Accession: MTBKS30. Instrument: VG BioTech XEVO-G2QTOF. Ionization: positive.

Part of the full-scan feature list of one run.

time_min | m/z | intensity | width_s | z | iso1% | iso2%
0.65 | 97.968 | 4.5e1 | 3 | - | - | -
0.82 | 122.924 | 1.6e3 | 2 | - | - | -
0.82 | 206.885 | 9.7e2 | 2 | - | - | -
0.83 | 124.922 | 2.2e2 | 2 | - | - | -
0.94 | 383.070 | 1.2e2 | 2 | - | - | -
0.98 | 383.087 | 7.9e1 | 5 | - | - | -
1.09 | 76.024 | 2.3e1 | 2 | - | - | -
1.13 | 308.087 | 1.0e2 | 6 | - | - | -
1.14 | 179.050 | 1.1e2 | 4 | - | - | -
1.15 | 162.023 | 1.1e2 | 4 | - | - | -
1.15 | 179.042 | 7.5e1 | 2 | - | - | -
1.17 | 308.096 | 9.1e1 | 4 | - | - | -
1.37 | 308.092 | 5.9e2 | 5 | - | - | -
1.37 | 76.020 | 1.5e2 | 1 | - | - | -
1.38 | 144.014 | 8.8e1 | 5 | - | - | -
1.38 | 130.052 | 7.8e1 | 4 | - | - | -
1.39 | 144.010 | 1.1e2 | 2 | - | - | -
1.39 | 180.055 | 2.7e1 | 2 | - | - | -
1.40 | 233.060 | 2.6e2 | 2 | - | - | -
1.40 | 162.022 | 3.5e2 | 4 | - | - | -
1.40 | 84.044 | 1.4e2 | 3 | - | - | -
1.40 | 233.065 | 1.2e2 | 3 | - | - | -
1.40 | 76.023 | 8.2e1 | 9 | - | - | -
1.40 | 116.019 | 5.3e1 | 4 | - | - | -
1.41 | 181.046 | 6.7e1 | 2 | - | - | -
1.41 | 142.033 | 7.2e1 | 4 | - | - | -
1.42 | 130.047 | 6.4e1 | 7 | - | - | -
1.42 | 309.094 | 3.6e1 | 2 | - | - | -
1.42 | 144.014 | 9.4e1 | 2 | - | - | -
1.42 | 116.014 | 6.2e1 | 6 | - | - | -
1.43 | 308.084 | 2.1e2 | 2 | - | - | -
1.70 | 111.083 | 7.9e1 | 1 | - | - | -
1.73 | 111.079 | 1.4e2 | 1 | - | - | -
1.75 | 142.123 | 4.9e2 | 3 | - | - | -
1.75 | 111.075 | 4.3e1 | 2 | - | - | -
1.87 | 86.095 | 3.3e2 | 3 | - | - | -
1.88 | 132.102 | 1.4e2 | 2 | - | - | -
2.00 | 163.081 | 4.1e1 | 2 | - | - | -
2.00 | 163.038 | 1.1e2 | 3 | - | - | -
2.26 | 103.051 | 9.7e1 | 1 | - | - | -
2.27 | 103.056 | 1.8e2 | 1 | - | - | -
2.27 | 166.086 | 3.6e2 | 2 | 1 | 16 | -
2.27 | 121.077 | 9.7e1 | 3 | - | - | -
2.28 | 120.080 | 1.9e3 | 3 | - | - | -
2.31 | 166.090 | 7.7e1 | 1 | - | - | -
2.48 | 163.037 | 2.1e2 | 5 | - | - | -
2.50 | 517.134 | 1.2e2 | 4 | - | - | -
2.67 | 77.039 | 8.0e1 | 1 | - | - | -
2.67 | 90.043 | 3.5e1 | 1 | - | - | -
2.68 | 79.057 | 5.3e1 | 4 | - | - | -
2.69 | 145.028 | 1.9e3 | 3 | 1 | 10 | -
2.69 | 135.043 | 1.1e3 | 3 | 1 | 8 | -
2.69 | 107.049 | 9.2e1 | 6 | - | - | -
2.70 | 163.038 | 3.3e3 | 3 | 1 | 10 | -
2.70 | 117.033 | 1.1e3 | 3 | - | - | -
2.70 | 89.038 | 8.4e2 | 4 | - | - | -
2.73 | 118.036 | 9.4e1 | 5 | - | - | -
2.76 | 117.036 | 1.4e2 | 2 | - | - | -
2.85 | 145.023 | 8.7e1 | 1 | - | - | -
2.94 | 465.099 | 5.0e2 | 3 | 1 | 34 | -
2.94 | 773.197 | 1.7e2 | 2 | - | - | -
2.94 | 773.213 | 2.7e2 | 4 | - | - | -
2.95 | 303.050 | 4.7e2 | 5 | - | - | -
2.95 | 628.146 | 7.2e1 | 2 | - | - | -
2.95 | 611.152 | 6.8e1 | 1 | - | - | -
2.95 | 773.229 | 1.4e2 | 2 | - | - | -
2.95 | 466.098 | 1.2e2 | 3 | - | - | -
2.95 | 773.182 | 9.1e1 | 1 | - | - | -
2.95 | 304.060 | 7.8e1 | 2 | - | - | -
3.04 | 287.055 | 2.8e3 | 4 | 1 | 21 | -
3.04 | 449.109 | 2.4e3 | 4 | - | - | -
3.04 | 757.220 | 1.5e3 | 2 | 1 | 36 | 15
3.05 | 611.160 | 5.4e2 | 2 | 1 | 37 | -
3.05 | 758.238 | 2.7e2 | 3 | - | - | -
3.05 | 758.210 | 2.3e2 | 4 | - | - | -
3.05 | 147.061 | 6.8e1 | 2 | - | - | -
3.06 | 450.114 | 5.5e2 | 4 | 1 | 20 | -
3.06 | 129.054 | 1.1e2 | 2 | - | - | -
3.06 | 595.162 | 2.3e2 | 3 | - | - | -
3.06 | 759.194 | 5.0e1 | 4 | - | - | -
3.12 | 596.150 | 5.0e1 | 3 | - | - | -
3.13 | 595.171 | 2.7e2 | 3 | - | - | -
3.14 | 450.107 | 5.2e2 | 2 | - | - | -
3.14 | 449.107 | 2.2e3 | 3 | 1 | 27 | -
3.14 | 611.162 | 5.6e2 | 4 | - | - | -
3.14 | 129.054 | 1.2e2 | 2 | - | - | -
3.15 | 759.234 | 1.3e2 | 3 | - | - | -
3.15 | 287.055 | 2.8e3 | 3 | 1 | 18 | -
3.16 | 612.161 | 2.0e2 | 3 | - | - | -
3.16 | 85.028 | 8.9e1 | 1 | - | - | -
3.16 | 757.219 | 1.7e3 | 3 | 1 | 33 | -
3.16 | 595.161 | 1.9e2 | 4 | - | - | -
3.17 | 612.171 | 2.1e2 | 1 | - | - | -
3.18 | 289.057 | 8.1e1 | 1 | - | - | -
3.18 | 757.231 | 2.8e2 | 1 | - | - | -
3.25 | 145.025 | 1.5e2 | 1 | - | - | -
3.26 | 117.037 | 6.3e1 | 3 | - | - | -
3.35 | 136.051 | 3.3e1 | 1 | - | - | -
3.46 | 95.088 | 3.9e1 | 1 | - | - | -
3.51 | 236.181 | 1.7e2 | 1 | - | - | -
3.52 | 87.095 | 5.9e1 | 1 | - | - | -
3.52 | 86.096 | 9.7e2 | 3 | 1 | 8 | -
3.54 | 235.180 | 1.2e3 | 3 | - | - | -
3.54 | 236.180 | 2.1e2 | 0 | - | - | -
3.90 | 611.165 | 7.6e2 | 4 | 1 | 48 | 5
3.91 | 305.068 | 4.0e1 | 4 | - | - | -
3.91 | 303.050 | 6.0e3 | 4 | 1 | 18 | 2
3.91 | 611.160 | 8.8e2 | 4 | 1 | 41 | 4
3.91 | 465.101 | 8.0e2 | 4 | 1 | 23 | -
3.91 | 85.028 | 1.8e2 | 3 | - | - | -
3.91 | 129.056 | 1.4e2 | 3 | - | - | -
3.91 | 71.049 | 7.1e1 | 4 | - | - | -
3.92 | 147.064 | 1.0e2 | 4 | - | - | -
3.92 | 449.112 | 8.7e1 | 4 | - | - | -
3.96 | 465.115 | 7.6e1 | 2 | - | - | -
4.08 | 595.162 | 1.2e2 | 4 | - | - | -
4.11 | 287.055 | 2.2e3 | 4 | 1 | 24 | -
4.11 | 449.109 | 3.1e2 | 4 | - | - | -
4.17 | 288.052 | 2.2e2 | 1 | - | - | -
4.18 | 147.064 | 9.6e1 | 1 | - | - | -
4.18 | 597.173 | 9.4e1 | 3 | - | - | -
4.18 | 129.054 | 3.0e2 | 2 | - | - | -
4.19 | 85.028 | 1.5e2 | 3 | - | - | -
4.19 | 127.039 | 4.9e1 | 2 | - | - | -
4.19 | 287.055 | 7.9e3 | 3 | 1 | 16 | 2
4.19 | 595.164 | 1.1e3 | 3 | - | - | -
4.19 | 449.108 | 1.0e3 | 3 | - | - | -
4.19 | 596.160 | 2.2e2 | 3 | - | - | -
4.20 | 147.066 | 1.8e2 | 2 | - | - | -
4.20 | 71.048 | 1.1e2 | 3 | - | - | -
4.20 | 97.027 | 2.4e1 | 2 | - | - | -
4.21 | 450.112 | 2.8e2 | 5 | - | - | -
4.26 | 433.124 | 2.7e1 | 4 | - | - | -
4.62 | 590.279 | 1.8e2 | 3 | 1 | 51 | -
4.63 | 608.283 | 1.6e2 | 2 | - | - | -
4.63 | 608.299 | 1.2e2 | 1 | - | - | -
4.63 | 404.187 | 5.3e1 | 1 | - | - | -
4.87 | 211.168 | 2.9e2 | 3 | - | - | -
4.87 | 459.226 | 8.1e1 | 2 | - | - | -
4.88 | 193.160 | 1.4e2 | 3 | - | - | -
4.88 | 135.117 | 1.4e2 | 2 | - | - | -
4.89 | 109.099 | 5.2e1 | 3 | - | - | -
4.97 | 811.355 | 2.4e2 | 1 | - | - | -
4.98 | 812.339 | 1.3e2 | 1 | - | - | -
4.99 | 812.357 | 1.2e2 | 2 | - | - | -
5.02 | 754.344 | 9.8e1 | 2 | - | - | -
5.23 | 590.279 | 2.7e2 | 3 | - | - | -
5.24 | 422.198 | 4.1e2 | 3 | - | - | -
5.24 | 169.088 | 1.6e2 | 3 | - | - | -
5.24 | 423.214 | 1.0e2 | 3 | - | - | -
5.24 | 592.278 | 5.5e1 | 2 | - | - | -
5.24 | 590.291 | 3.8e2 | 2 | - | - | -
5.24 | 122.026 | 2.0e2 | 3 | - | - | -
5.24 | 265.159 | 1.4e2 | 2 | - | - | -
5.25 | 283.172 | 1.1e2 | 3 | - | - | -
5.28 | 794.354 | 1.8e3 | 3 | 1 | 41 | -
5.29 | 776.348 | 4.1e2 | 3 | - | - | -
5.29 | 145.061 | 1.2e2 | 3 | - | - | -
5.32 | 461.224 | 2.6e1 | 3 | - | - | -
5.36 | 739.325 | 1.4e2 | 2 | - | - | -
5.37 | 719.310 | 3.1e2 | 1 | 1 | 71 | -
5.37 | 737.336 | 1.3e3 | 1 | - | - | -
5.37 | 719.327 | 2.8e2 | 3 | - | - | -
5.37 | 551.259 | 4.4e1 | 3 | - | - | -
5.37 | 425.224 | 3.9e1 | 2 | - | - | -
5.38 | 122.028 | 9.0e1 | 1 | - | - | -
5.38 | 737.329 | 1.4e3 | 4 | - | - | -
5.38 | 169.085 | 9.7e1 | 2 | - | - | -
5.38 | 217.086 | 7.0e1 | 2 | - | - | -
5.39 | 739.356 | 7.7e1 | 3 | - | - | -
5.39 | 217.083 | 9.1e1 | 1 | - | - | -
5.47 | 169.089 | 6.4e1 | 2 | - | - | -
5.48 | 122.028 | 3.9e1 | 2 | - | - | -
5.57 | 125.096 | 4.3e1 | 2 | - | - | -
5.57 | 123.078 | 1.1e2 | 4 | - | - | -
5.59 | 169.084 | 3.6e2 | 5 | - | - | -
5.86 | 570.237 | 5.9e1 | 3 | - | - | -
5.88 | 567.227 | 1.3e3 | 6 | 1 | 25 | -
5.88 | 123.079 | 2.0e2 | 6 | - | - | -
5.88 | 381.136 | 1.2e2 | 5 | - | - | -
5.88 | 170.092 | 1.1e2 | 6 | - | - | -
5.88 | 433.236 | 7.5e1 | 5 | - | - | -
5.88 | 265.154 | 6.4e1 | 5 | - | - | -
5.88 | 107.084 | 5.5e1 | 9 | - | - | -
5.89 | 169.085 | 1.5e3 | 6 | 1 | 10 | -
5.90 | 125.094 | 1.5e2 | 6 | - | - | -
5.90 | 531.201 | 7.7e1 | 5 | - | - | -
6.24 | 169.085 | 7.5e1 | 4 | - | - | -
6.24 | 123.081 | 7.6e1 | 5 | - | - | -
6.24 | 125.098 | 5.3e1 | 3 | - | - | -
6.89 | 169.085 | 2.2e2 | 2 | - | - | -
6.90 | 469.254 | 1.9e2 | 5 | - | - | -
7.46 | 149.023 | 5.4e2 | 2 | - | - | -
11.18 | 594.279 | 4.1e2 | 2 | - | - | -
11.40 | 607.292 | 2.0e3 | 3 | - | - | -
11.61 | 111.081 | 4.0e1 | 8 | - | - | -
11.88 | 339.347 | 1.7e2 | 4 | - | - | -
11.88 | 321.311 | 1.6e2 | 2 | - | - | -
11.89 | 338.342 | 7.2e2 | 3 | - | - | -
11.91 | 121.101 | 2.6e1 | 3 | - | - | -
11.98 | 147.932 | 1.6e2 | 3 | - | - | -
12.06 | 147.932 | 2.0e2 | 3 | - | - | -
12.07 | 149.932 | 1.3e2 | 3 | - | - | -
12.15 | 106.905 | 2.0e1 | 2 | - | - | -
12.21 | 108.901 | 8.9e1 | 3 | - | - | -
12.23 | 147.928 | 1.5e2 | 6 | - | - | -
12.28 | 149.926 | 1.2e2 | 6 | - | - | -
12.29 | 149.932 | 1.7e2 | 10 | - | - | -
12.36 | 108.906 | 6.0e1 | 6 | - | - | -
12.40 | 147.933 | 1.5e2 | 4 | - | - | -
12.48 | 147.930 | 1.6e2 | 2 | - | - | -
12.55 | 149.932 | 1.2e2 | 3 | - | - | -
12.56 | 147.927 | 8.3e1 | 6 | - | - | -
12.71 | 142.125 | 2.1e2 | 4 | - | - | -
12.74 | 142.118 | 1.7e2 | 6 | - | - | -
13.17 | 141.959 | 4.6e1 | 7 | - | - | -
13.27 | 97.970 | 6.5e1 | 4 | - | - | -
14.48 | 97.966 | 4.3e1 | 3 | - | - | -
